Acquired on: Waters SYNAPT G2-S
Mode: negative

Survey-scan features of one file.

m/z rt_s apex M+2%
395.389 780 2.8e2 -
308.200 780 2.5e2 -
281.249 780 1.7e2 -
336.765 780 1.6e2 -
873.701 781 5.0e2 -
275.887 781 2.1e2 -
400.731 781 1.5e2 -
381.373 781 1.5e2 -
240.930 781 1.1e2 -
453.393 782 3.3e2 -
195.062 782 2.2e2 -
300.809 783 2.7e2 -
431.193 783 2.5e2 -
137.967 783 2.3e2 -
292.988 783 2.3e2 -
284.876 783 2.1e2 -
304.203 783 1.3e2 -
987.787 783 1.3e2 -
452.923 783 1.1e2 -
397.224 783 9.5e1 -
138.912 783 9.4e1 -
296.793 784 5.2e2 -
239.835 784 5.0e2 -
202.859 784 2.3e2 -
233.154 784 2.1e2 -
138.909 784 1.4e2 -
315.180 784 1.3e2 -
380.753 784 1.1e2 -
667.513 784 1.1e2 -
383.352 785 2.4e2 -
256.235 785 2.3e2 -
334.844 785 1.3e2 -
458.690 785 1.3e2 -
188.101 785 1.2e2 -
195.065 787 4.0e2 -
196.907 787 2.9e2 -
201.113 787 2.8e2 -
379.751 787 2.7e2 -
101.942 787 1.7e2 -
359.861 787 1.2e2 -
